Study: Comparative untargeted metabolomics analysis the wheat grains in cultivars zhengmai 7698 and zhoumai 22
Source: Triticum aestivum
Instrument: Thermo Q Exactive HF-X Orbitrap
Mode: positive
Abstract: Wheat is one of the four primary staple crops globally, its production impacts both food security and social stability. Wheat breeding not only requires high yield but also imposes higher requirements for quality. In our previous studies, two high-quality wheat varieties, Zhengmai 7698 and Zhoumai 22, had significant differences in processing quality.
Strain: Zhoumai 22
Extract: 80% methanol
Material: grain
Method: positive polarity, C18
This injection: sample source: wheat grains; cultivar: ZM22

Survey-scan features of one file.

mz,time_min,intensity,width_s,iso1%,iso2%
266.2090,7.68,7.0e6,5,-,-
223.0637,7.70,8.3e6,5,-,-
297.0824,7.70,7.1e6,5,-,-
309.2037,7.70,6.0e6,6,19,-
431.2882,7.71,6.6e6,5,28,-
313.0774,7.71,4.7e6,7,-,-
217.1563,7.71,4.7e6,5,-,-
334.2142,7.72,2.7e7,8,-,-
140.0681,7.72,1.8e7,2,-,-
133.0346,7.72,1.8e7,147,17,-
365.1054,7.72,1.6e7,2,-,-
118.0865,7.72,9.1e6,2,-,-
298.2739,7.73,3.8e6,6,27,-
363.2505,7.75,8.8e6,11,19,-
345.2401,7.75,6.8e6,5,21,-
382.2265,7.75,6.5e6,5,-,-
336.2308,7.75,5.8e6,6,-,-
347.2558,7.75,4.3e6,6,-,-
324.2508,7.76,3.7e6,5,-,-
316.1795,7.77,1.2e7,4,-,-
284.1533,7.77,6.7e6,5,-,-
365.1996,7.79,7.7e6,11,21,-
340.1939,7.79,5.6e6,5,-,-
445.3037,7.79,4.9e6,5,-,-
153.0049,7.79,4.3e6,152,-,-
206.1153,7.80,1.2e7,4,10,-
150.0155,7.80,5.8e6,149,-,-
179.1431,7.80,4.2e6,5,-,-
330.3365,7.81,2.8e7,5,23,-
181.0384,7.81,1.8e7,149,-,-
351.2505,7.81,1.3e7,4,19,-
315.1929,7.82,2.2e7,5,20,-
405.2609,7.84,1.7e7,9,25,-
365.2679,7.84,1.3e7,8,22,-
387.2504,7.84,8.7e6,8,23,-
247.1305,7.84,4.8e6,5,-,-
301.0834,7.86,1.5e7,4,21,-
419.2764,7.86,3.9e6,6,24,-
322.2715,7.87,2.2e7,6,20,-
301.2137,7.87,9.3e6,5,18,-
367.2152,7.87,9.2e6,5,25,-
409.1936,7.87,7.7e6,5,21,-
309.2422,7.87,6.4e6,9,-,-
477.1812,7.87,6.2e6,5,20,-
403.1765,7.87,5.9e6,5,27,-
317.1799,7.87,4.9e6,5,-,-
346.3316,7.87,4.0e6,4,-,-
381.2306,7.87,4.0e6,5,-,-
349.2048,7.88,2.1e7,5,21,-
335.1891,7.88,4.3e6,6,-,-
284.2947,7.90,1.2e7,4,20,-
455.2406,7.90,9.7e6,4,30,11
427.3571,7.90,6.2e6,23,-,-
136.0043,7.90,5.5e6,135,-,-
339.1906,7.91,2.6e7,7,-,-
277.2161,7.92,2.9e7,7,21,-
286.3103,7.92,9.0e6,5,18,-
359.2556,7.92,6.0e6,6,24,-
333.1737,7.93,5.1e6,4,-,-
369.1617,7.94,2.3e7,5,15,4
379.1136,7.94,2.2e7,5,16,-
599.2633,7.94,1.1e7,4,30,-
447.1010,7.94,1.0e7,6,16,-
330.3001,7.94,8.5e6,4,19,-
405.1228,7.94,7.4e6,5,-,-
441.0842,7.94,7.0e6,5,13,-
373.0967,7.94,5.0e6,6,-,-
509.0715,7.94,4.4e6,6,-,-
401.1877,7.94,3.8e6,5,-,-
403.2325,7.94,3.8e6,4,-,-
299.3057,7.95,4.2e6,5,-,-
103.0070,7.97,7.0e6,158,-,-
242.2842,7.98,7.9e6,5,18,-
738.5486,7.99,1.4e7,40,44,13
507.3082,7.99,8.0e6,4,34,-
249.1826,8.00,1.8e7,4,16,-
334.2351,8.01,5.8e6,5,21,-
358.1641,8.03,4.1e6,5,44,-
415.2820,8.04,6.9e6,5,26,-
449.3389,8.05,1.1e7,22,35,-
437.3027,8.06,7.0e6,6,30,-
397.2930,8.06,5.4e6,9,24,-
120.9792,8.06,3.8e6,165,-,-
183.0629,8.07,9.5e6,136,-,-
272.1986,8.07,5.9e6,8,18,-
629.4024,8.07,5.3e6,7,43,-
335.2192,8.08,2.4e7,5,16,-
322.2717,8.08,1.7e7,5,21,-
357.2012,8.08,4.6e6,4,-,-
214.2167,8.08,4.4e6,4,-,-
361.2349,8.10,1.8e7,5,22,-
396.4564,8.10,6.9e6,5,26,-
569.3450,8.10,6.5e6,5,35,-
537.3386,8.10,5.7e6,4,36,-
581.3657,8.10,3.7e6,5,32,-
405.2611,8.11,2.5e7,4,25,-
449.2873,8.11,1.9e7,4,26,-
493.3133,8.11,1.2e7,5,33,-
226.2166,8.12,2.9e7,5,14,-
403.2456,8.12,5.3e6,5,25,-
197.0785,8.13,6.0e6,138,-,-
771.4075,8.14,5.5e6,4,45,-
309.2400,8.15,6.1e6,11,-,-
423.2834,8.15,4.9e6,5,25,-
387.2140,8.15,4.5e6,7,-,-
255.2318,8.15,4.4e6,5,-,-
455.2402,8.17,2.2e7,5,27,6
537.3560,8.17,1.5e7,4,34,-
317.1147,8.18,2.8e7,5,22,-
293.2086,8.18,1.7e7,5,17,-
325.1624,8.18,1.2e7,4,16,8
295.1329,8.18,7.1e6,5,18,-
307.2608,8.18,5.1e6,5,17,-
251.2370,8.18,4.0e6,5,-,-
183.1381,8.18,3.9e6,4,-,-
353.2683,8.19,1.0e7,5,22,-
583.3607,8.19,5.1e6,5,42,-
331.2237,8.19,4.5e6,9,-,-
280.2635,8.20,1.5e7,6,20,-
298.2740,8.20,1.4e7,7,18,-
358.1640,8.20,1.1e7,5,38,-
336.2302,8.20,1.0e7,6,-,-
367.2145,8.20,4.5e6,5,-,-
261.2214,8.20,4.5e6,6,-,-
322.2717,8.21,1.8e7,5,20,-
315.1929,8.21,1.5e7,5,19,-
351.2506,8.21,6.1e6,6,22,-
311.2581,8.21,4.6e6,5,-,-
214.2166,8.22,1.6e7,4,14,-
267.1931,8.22,1.1e7,4,13,-
289.1750,8.22,4.7e6,4,-,-
236.1986,8.23,9.5e6,4,16,-
420.2144,8.23,4.0e6,5,-,-
397.2929,8.24,7.4e6,5,19,-
364.2820,8.25,1.3e7,12,22,-
220.9346,8.25,1.1e7,129,-,-
498.2592,8.26,4.1e6,5,24,-
276.2323,8.28,1.1e7,7,-,-
351.2208,8.28,6.6e6,5,22,-
407.2404,8.28,4.3e6,5,24,-
378.3447,8.29,1.3e7,18,-,-
625.3195,8.29,1.1e7,6,33,-
367.2603,8.30,4.8e6,5,24,-
341.2064,8.31,2.0e7,8,18,-
369.2310,8.31,1.3e7,5,22,-
299.2581,8.31,8.5e6,5,20,-
411.2094,8.31,8.2e6,5,21,-
479.1970,8.31,6.9e6,5,22,-
405.1924,8.31,5.9e6,5,21,-
394.3292,8.31,4.9e6,5,28,-
367.2141,8.31,4.8e6,7,-,-
337.2049,8.32,2.7e7,5,21,-
483.2717,8.32,2.2e7,5,32,4
279.2319,8.32,1.7e7,8,20,-
263.2370,8.32,1.6e7,5,18,-
308.2947,8.32,5.8e6,15,23,-
245.2265,8.32,5.7e6,5,21,-
437.3027,8.33,5.9e6,5,31,-
297.2424,8.38,8.6e6,8,19,-
355.1524,8.39,8.4e6,5,17,-
342.2403,8.39,6.4e6,7,22,-
366.2613,8.40,8.7e6,5,-,-
314.2089,8.40,5.1e6,8,26,-
789.3876,8.41,1.3e7,10,41,11
518.3240,8.43,2.4e7,5,28,5
293.2086,8.43,1.7e7,5,17,-
278.6392,8.43,4.5e6,5,28,-
315.1910,8.43,4.0e6,5,-,-
608.2937,8.43,3.8e6,5,-,-
371.1012,8.44,7.9e6,8,27,20
520.2410,8.45,1.1e7,6,27,-
467.3134,8.45,8.4e6,7,32,-
223.0637,8.45,5.9e6,5,-,-
297.0825,8.45,4.9e6,5,-,-
357.1469,8.45,4.3e6,9,-,-
520.2665,8.45,4.2e6,4,24,-
313.0773,8.45,4.1e6,5,-,-
358.3677,8.46,2.6e7,4,21,-
476.2770,8.46,2.2e7,5,27,5
627.3347,8.46,8.9e6,5,37,-
542.2488,8.46,6.3e6,5,23,-
290.1880,8.46,3.8e6,12,-,-
263.1982,8.47,5.7e6,5,-,-
465.2976,8.48,1.3e7,5,33,-
443.3155,8.49,1.4e7,5,33,-
463.2818,8.49,7.7e6,9,35,-
263.2370,8.50,1.1e7,5,18,-
337.2736,8.50,1.1e7,5,24,-
769.3590,8.50,1.1e7,5,38,-
336.1844,8.50,9.9e6,11,19,-
763.3418,8.50,9.4e6,4,37,-
355.2842,8.50,8.4e6,5,23,-
395.2556,8.50,7.9e6,5,25,-
499.3249,8.50,6.0e6,4,25,-
439.3185,8.50,5.8e6,5,35,-
661.3784,8.50,5.5e6,4,35,-
373.2734,8.50,5.0e6,4,30,-
696.4159,8.50,4.8e6,4,33,-
245.2265,8.50,4.8e6,5,-,-
785.3236,8.50,4.7e6,4,36,-
717.3421,8.50,4.2e6,4,34,-
353.2684,8.51,1.5e7,5,22,-
235.2057,8.51,1.5e7,11,16,-
295.2244,8.51,1.1e7,4,19,-
277.1378,8.51,9.1e6,5,24,-
217.1952,8.51,6.4e6,11,18,-
480.3081,8.51,6.3e6,5,26,-
791.5274,8.51,5.0e6,32,43,-
261.2214,8.51,5.0e6,5,-,-
605.2911,8.51,4.5e6,5,-,-
599.2739,8.51,4.4e6,4,35,-
553.2774,8.51,4.4e6,5,26,-
502.2902,8.52,7.4e6,5,29,-
303.1843,8.53,1.1e7,5,17,-
465.2819,8.54,4.4e6,5,33,-
345.2393,8.54,4.1e6,12,22,-
308.2195,8.55,1.0e7,5,18,-
585.3760,8.56,1.2e7,5,37,-
314.3416,8.56,8.6e6,4,22,-
333.2399,8.57,2.2e7,7,21,-
331.2243,8.57,6.5e6,16,22,-
400.2711,8.58,3.7e6,87,-,-
317.2086,8.59,9.2e6,5,21,-
158.9641,8.59,8.9e6,134,-,-
395.0623,8.60,1.5e7,4,28,-
307.2243,8.60,7.5e6,5,20,-
399.1787,8.61,7.5e6,5,17,-
294.2413,8.61,5.7e6,6,20,-
355.0698,8.61,5.6e6,6,28,-
387.0960,8.61,4.0e6,6,36,-
349.2348,8.62,9.5e6,5,21,-
399.7695,8.62,6.9e6,94,-,-
425.1092,8.63,1.4e7,21,32,19
468.3082,8.64,2.7e7,5,24,-
465.3338,8.64,2.2e7,23,33,-
270.3154,8.64,1.9e7,4,21,-
322.2738,8.64,1.7e7,4,22,-
352.2455,8.64,1.1e7,5,23,-
323.2556,8.64,1.1e7,12,-,-
850.5540,8.64,1.0e7,41,53,-
194.1152,8.64,5.0e6,4,-,-
424.4874,8.64,4.7e6,5,33,-
595.3814,8.64,4.2e6,5,-,-
313.1772,8.64,4.0e6,8,-,-
435.2714,8.64,3.9e6,6,-,-
278.6391,8.65,2.2e7,5,27,-
760.4886,8.65,2.0e7,24,42,-
316.2246,8.65,1.4e7,8,19,-
782.4717,8.65,1.2e7,25,46,15
104.1073,8.65,7.1e6,6,-,-
463.3022,8.65,4.3e6,6,-,-
608.2932,8.65,2.3e7,5,29,-
481.2322,8.65,2.1e7,4,24,-
507.2718,8.65,1.5e7,5,40,-
602.2763,8.65,9.6e6,5,37,-
553.2980,8.65,8.0e6,4,28,-
419.2766,8.65,5.6e6,8,-,-
624.2586,8.65,4.9e6,5,-,-
551.3547,8.65,4.6e6,5,-,-
507.3284,8.65,4.3e6,6,37,-
676.2807,8.65,4.2e6,5,-,-
556.2793,8.65,3.8e6,3,-,-
780.5508,8.66,1.7e7,102,48,-
570.3200,8.66,4.8e6,5,35,-
763.3415,8.67,2.9e7,5,39,11
245.2263,8.67,2.2e7,4,18,-
696.4157,8.67,1.9e7,5,39,10
698.3632,8.67,1.7e7,4,66,-
785.3233,8.67,1.5e7,5,40,10
723.3534,8.67,1.4e7,5,34,-
717.3425,8.67,1.4e7,5,40,19
351.1831,8.67,7.2e6,6,58,-
807.3049,8.67,7.2e6,5,35,-
304.2628,8.67,7.1e6,32,23,-
617.8301,8.67,6.9e6,5,72,-
661.3781,8.67,5.7e6,4,37,-
791.3398,8.67,3.9e6,5,34,-
1379.7538,8.67,3.7e6,3,112,-
529.2536,8.68,1.1e7,5,24,-
301.2136,8.68,1.1e7,4,17,-
373.2347,8.68,1.0e7,6,26,-
499.3244,8.68,5.0e6,5,-,-
229.2296,8.68,4.0e6,4,-,-
477.4387,8.69,2.0e7,4,35,-
312.1844,8.69,1.6e7,4,13,-
551.2354,8.69,6.0e6,6,40,-
455.4568,8.69,5.7e6,3,-,-
227.1156,8.69,4.3e6,138,-,-
472.7840,8.69,4.1e6,4,64,-
417.2720,8.70,2.7e7,4,22,-
344.2107,8.70,1.7e7,5,19,-
395.0622,8.70,1.6e7,4,30,17
701.3130,8.70,9.3e6,5,-,-
439.2542,8.70,5.9e6,4,-,-
516.3058,8.70,4.2e6,9,31,-
765.3868,8.70,4.2e6,9,-,-
293.2085,8.71,2.0e7,5,19,-
481.3287,8.71,1.3e7,9,33,-
286.3103,8.71,6.8e6,5,24,-
395.2902,8.71,5.9e6,4,-,-
315.1906,8.71,5.4e6,5,-,-
133.0025,8.71,4.5e6,139,-,-
437.3026,8.71,3.9e6,9,-,-
528.3058,8.73,4.3e6,10,37,-
443.2047,8.74,8.5e6,6,20,-
535.3394,8.74,4.7e6,5,-,-
522.2568,8.75,2.5e7,5,25,-
544.2644,8.75,6.9e6,5,28,-
457.2328,8.75,5.0e6,5,25,-
516.2392,8.75,4.3e6,5,-,-
473.1974,8.75,3.8e6,4,-,-
325.2348,8.76,1.7e7,5,20,-
455.2166,8.76,6.4e6,5,23,-
295.2244,8.76,6.2e6,5,-,-
258.6235,8.76,5.5e6,5,29,-
590.2440,8.76,4.4e6,5,-,-
513.3025,8.77,5.1e6,5,29,-
411.2866,8.78,9.2e6,7,30,-
309.2398,8.79,1.9e7,5,15,-
353.2682,8.79,1.3e7,4,22,-
461.2873,8.79,4.5e6,11,27,-
505.2534,8.79,4.5e6,4,32,-
939.5916,8.79,4.2e6,23,-,-
343.2219,8.80,1.2e7,5,18,-
368.2769,8.81,2.3e7,5,23,-
385.2923,8.81,8.2e6,13,-,-
352.2454,8.81,6.7e6,5,-,-
194.1151,8.81,5.5e6,5,-,-
677.3713,8.82,2.6e7,4,37,10
937.5852,8.82,2.3e7,25,56,-
278.1456,8.82,2.3e7,5,28,-
601.2891,8.82,1.2e7,4,22,-
607.3063,8.82,1.1e7,4,28,-
499.3253,8.82,1.1e7,5,30,-
487.2309,8.82,8.8e6,5,24,-
555.2928,8.82,8.6e6,5,-,-
481.3648,8.82,5.0e6,8,30,-
337.2348,8.83,1.4e7,5,22,-
623.2710,8.83,4.3e6,4,-,-
513.3190,8.86,2.0e7,5,33,-
463.3181,8.86,1.3e7,13,31,-
316.2037,8.86,1.2e7,7,-,-
344.2559,8.86,9.0e6,5,21,-
467.3503,8.86,7.1e6,8,34,-
368.2171,8.86,4.9e6,8,-,-
362.2000,8.87,2.0e7,8,25,-
243.2109,8.87,9.3e6,15,-,-
441.3361,8.87,7.6e6,7,32,-
413.3025,8.87,6.2e6,5,28,-
504.3058,8.87,5.3e6,6,30,-
613.4071,8.88,2.6e7,8,37,-
553.2978,8.88,2.4e7,5,29,-
288.9219,8.88,1.6e7,121,-,-
429.3186,8.88,1.1e7,12,26,-
575.2817,8.88,7.6e6,6,27,-
399.2503,8.88,6.5e6,4,-,-
424.8966,8.88,4.5e6,59,-,-
356.9092,8.88,3.8e6,60,-,-
348.2871,8.89,2.3e7,4,27,-
794.6111,8.89,1.7e7,37,48,-
483.3445,8.89,6.8e6,9,30,-
430.9136,8.89,6.7e6,16,-,-
347.2555,8.89,5.8e6,8,-,-
362.9261,8.89,5.4e6,15,-,-
531.2560,8.89,4.9e6,7,28,-
288.2297,8.90,2.3e7,7,17,-
266.2477,8.90,5.3e6,9,-,-
553.2564,8.91,1.6e7,5,36,-
387.2053,8.92,2.0e7,4,23,-
185.1149,8.92,6.1e6,144,-,-
303.2525,8.92,5.8e6,5,-,-
354.2495,8.92,5.5e6,5,-,-
406.1875,8.92,5.4e6,5,-,-
578.4754,8.92,5.2e6,5,50,-
324.2213,8.92,5.0e6,5,-,-
371.2287,8.92,4.2e6,4,-,-
297.7240,8.92,4.1e6,3,-,-
285.2423,8.93,1.8e7,5,17,-
344.2170,8.93,1.4e7,5,19,-
393.2218,8.93,7.8e6,5,-,-
461.3023,8.93,7.5e6,6,42,-
198.1854,8.93,6.8e6,5,-,-
370.2262,8.93,6.5e6,6,-,-
273.2215,8.93,5.8e6,4,-,-
184.1697,8.93,5.5e6,11,-,-
156.1383,8.93,4.7e6,10,-,-
135.1168,8.93,4.6e6,11,-,-
301.2137,8.93,4.5e6,4,-,-
142.1226,8.93,4.3e6,6,-,-
494.3239,8.94,2.8e7,8,22,-
507.4883,8.94,2.4e7,5,41,-
437.2209,8.94,1.6e7,5,22,-
658.2314,8.94,1.2e7,5,25,-
320.2560,8.94,1.1e7,5,-,-
443.2379,8.94,8.2e6,5,27,-
317.1787,8.94,7.4e6,4,-,-
170.1539,8.94,6.0e6,9,-,-
406.2668,8.94,6.0e6,5,52,-
212.2010,8.94,5.1e6,8,-,-
391.2254,8.94,5.0e6,4,-,-
